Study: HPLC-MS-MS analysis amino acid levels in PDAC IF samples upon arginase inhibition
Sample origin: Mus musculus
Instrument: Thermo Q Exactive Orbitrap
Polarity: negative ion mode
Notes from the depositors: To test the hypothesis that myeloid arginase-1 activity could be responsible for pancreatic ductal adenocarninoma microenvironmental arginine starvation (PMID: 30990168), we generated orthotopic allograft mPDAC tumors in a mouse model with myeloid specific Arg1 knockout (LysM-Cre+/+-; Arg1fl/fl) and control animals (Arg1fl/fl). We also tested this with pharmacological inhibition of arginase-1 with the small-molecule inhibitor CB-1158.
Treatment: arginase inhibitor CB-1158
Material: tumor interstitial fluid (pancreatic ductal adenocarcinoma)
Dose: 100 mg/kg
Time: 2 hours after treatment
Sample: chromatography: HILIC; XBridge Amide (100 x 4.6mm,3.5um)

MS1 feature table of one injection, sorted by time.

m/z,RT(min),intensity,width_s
293.0546,6.31,2.4e5,9
161.0820,6.31,2.1e5,11
377.1140,6.31,1.9e5,9
257.0781,6.31,1.6e5,9
159.0664,6.31,1.5e5,11
144.9675,6.31,1.1e5,11
225.0438,6.31,1.0e5,7
260.0411,6.31,1.0e5,9
199.0122,6.31,1.0e5,16
345.0943,6.31,1.0e5,7
295.0518,6.31,8.9e4,6
99.0451,6.31,7.1e4,16
336.9712,6.31,5.3e4,29
154.9475,6.31,4.4e4,9
130.0333,6.31,4.3e4,7
119.0253,6.31,4.2e4,37
126.0562,6.31,3.8e4,18
146.0249,6.31,3.2e4,14
90.0189,6.34,4.5e5,9
133.0506,6.34,3.6e5,7
308.0989,6.34,2.5e5,10
203.0928,6.34,2.5e5,9
352.0677,6.34,2.3e5,9
158.9120,6.34,2.0e5,16
257.1761,6.34,1.8e5,11
323.0989,6.34,1.5e5,9
348.0399,6.34,1.1e5,23
84.0094,6.34,1.0e5,26
160.9414,6.34,9.4e4,10
134.0611,6.34,8.0e4,7
210.9725,6.34,7.9e4,20
197.0068,6.34,7.5e4,7
244.9978,6.34,7.3e4,13
89.0218,6.34,6.4e4,23
295.0310,6.34,5.6e4,13
255.1603,6.34,5.4e4,13
122.0856,6.34,4.1e4,63
171.8745,6.34,4.0e4,27
236.0048,6.36,8.7e5,30
124.9881,6.36,6.1e5,16
123.9021,6.36,4.8e5,33
264.0351,6.36,2.5e5,7
281.0512,6.36,2.3e5,21
169.0120,6.36,2.1e5,14
172.0254,6.36,1.9e5,20
282.0457,6.36,1.8e5,9
370.0784,6.36,1.4e5,9
114.9364,6.36,1.4e5,29
288.0362,6.36,1.1e5,9
115.0765,6.36,1.0e5,7
227.0870,6.36,8.1e4,9
140.9832,6.36,5.8e4,9
210.9746,6.36,5.8e4,21
180.0879,6.36,4.9e4,47
317.0517,6.36,4.7e4,6
68.9982,6.36,4.1e4,19
184.0103,6.36,4.1e4,43
223.0823,6.36,4.1e4,52
208.3596,6.36,2.7e4,11
200.0202,6.38,4.5e5,19
235.9968,6.38,3.0e5,13
184.9859,6.38,1.7e5,13
253.0313,6.38,1.4e5,20
156.0304,6.38,1.1e5,24
197.0318,6.38,1.0e5,10
127.0038,6.38,1.0e5,13
156.9978,6.38,9.1e4,16
154.0148,6.38,7.5e4,27
118.0147,6.38,7.1e4,19
177.0229,6.38,7.0e4,14
188.0928,6.38,6.8e4,9
226.9781,6.38,6.7e4,7
208.9040,6.38,6.7e4,16
129.0143,6.38,5.4e4,6
287.0021,6.38,5.1e4,27
208.9509,6.38,4.8e4,21
91.0506,6.38,4.6e4,77
292.0311,6.38,4.5e4,16
246.9417,6.38,4.4e4,9
146.0177,6.38,3.9e4,10
92.9749,6.38,3.7e4,11
116.0435,6.38,3.0e4,14
230.0038,6.38,2.8e4,10
198.9759,6.38,2.4e4,17
254.0154,6.41,8.8e5,24
365.0367,6.41,7.7e5,10
383.0472,6.41,3.7e5,11
251.0410,6.41,2.6e5,13
132.8679,6.41,2.1e5,31
115.0037,6.41,1.9e5,19
382.0633,6.41,1.7e5,11
125.9002,6.41,1.7e5,26
130.0147,6.41,1.2e5,29
237.9938,6.41,9.9e4,14
228.9815,6.41,9.4e4,11
226.9038,6.41,8.5e4,14
311.1690,6.41,8.1e4,21
325.1846,6.41,7.8e4,7
127.8974,6.41,6.9e4,34
473.2184,6.41,5.3e4,19
288.0127,6.41,5.1e4,10
226.8755,6.41,5.0e4,13
218.0307,6.41,4.8e4,23
112.0040,6.41,4.8e4,21
167.0350,6.41,4.7e4,9
368.9638,6.41,4.5e4,9
325.0779,6.41,4.3e4,7
109.0408,6.41,3.6e4,13
226.2874,6.41,3.4e4,13
102.0196,6.43,5.0e5,19
364.0526,6.43,5.0e5,11
83.0142,6.43,4.3e5,16
196.9859,6.43,2.5e5,13
270.9861,6.43,2.0e5,13
226.9814,6.43,1.1e5,14
255.0122,6.43,1.1e5,16
172.9414,6.43,6.8e4,11
291.0358,6.43,6.2e4,14
226.9064,6.43,6.2e4,26
381.0793,6.43,5.5e4,11
330.9983,6.43,4.7e4,9
143.0454,6.43,4.5e4,22
143.0086,6.43,3.6e4,10
227.0056,6.46,2.8e5,29
250.0568,6.46,1.3e5,16
207.0511,6.46,1.3e5,27
158.1187,6.46,1.0e5,9
94.0299,6.46,6.7e4,26
305.0129,6.46,6.1e4,16
209.0683,6.46,5.1e4,24
352.9898,6.46,4.7e4,14
193.0718,6.46,4.0e4,6
120.0166,6.46,3.6e4,16
204.1006,6.48,2.0e5,7
137.0246,6.48,2.0e5,21
208.0616,6.48,1.7e5,10
141.0112,6.48,1.0e5,11
181.0121,6.48,8.0e4,16
229.0028,6.48,7.6e4,32
364.0701,6.48,7.3e4,11
309.0469,6.48,6.1e4,17
174.9926,6.48,4.6e4,37
126.0561,6.48,3.5e4,14
156.9379,6.48,2.5e4,14
190.0545,6.50,4.2e5,11
234.9759,6.50,1.6e5,52
124.0405,6.50,1.5e5,99
175.0249,6.50,1.2e5,20
221.0303,6.50,6.4e4,13
236.9712,6.50,5.8e4,60
382.0814,6.50,5.8e4,11
138.0196,6.50,4.8e4,22
151.0613,6.53,5.0e5,13
314.9802,6.53,2.4e5,30
181.0508,6.53,1.8e5,10
174.0230,6.53,1.5e5,24
235.9736,6.53,1.1e5,49
366.0506,6.53,1.0e5,19
137.1045,6.53,9.7e4,50
94.9807,6.53,7.5e4,22
116.9346,6.53,7.2e4,27
352.0470,6.53,6.9e4,21
370.0575,6.53,5.5e4,17
396.9834,6.53,5.0e4,13
226.0240,6.53,4.6e4,7
148.0616,6.53,4.6e4,19
355.0675,6.53,4.4e4,7
350.0558,6.53,4.1e4,7
199.0590,6.53,3.6e4,7
413.0575,6.53,3.0e4,7
119.0394,6.53,2.9e4,13
263.0407,6.55,3.1e5,13
245.0302,6.55,2.9e5,9
299.0067,6.55,1.9e5,21
267.1084,6.55,1.8e5,9
158.9120,6.55,1.7e5,16
201.1133,6.55,1.6e5,10
176.0388,6.55,1.5e5,19
262.0566,6.55,1.0e5,10
202.0723,6.55,8.8e4,10
374.9928,6.55,6.5e4,29
159.0300,6.55,6.4e4,16
202.9875,6.55,4.9e4,17
240.0459,6.55,3.5e4,9
187.0016,6.55,3.1e4,11
201.0257,6.58,8.8e5,34
326.1109,6.58,2.2e5,10
311.0523,6.58,1.6e5,9
238.0489,6.58,1.2e5,9
113.0357,6.58,1.1e5,23
254.9679,6.58,9.1e4,37
220.9958,6.58,8.9e4,44
135.0252,6.58,6.6e4,8
227.3556,6.58,5.6e4,19
135.0662,6.58,5.4e4,9
266.0893,6.58,5.3e4,7
280.0675,6.58,5.1e4,20
124.0017,6.58,4.9e4,19
143.1784,6.58,3.6e4,9
321.0830,6.58,3.5e4,10
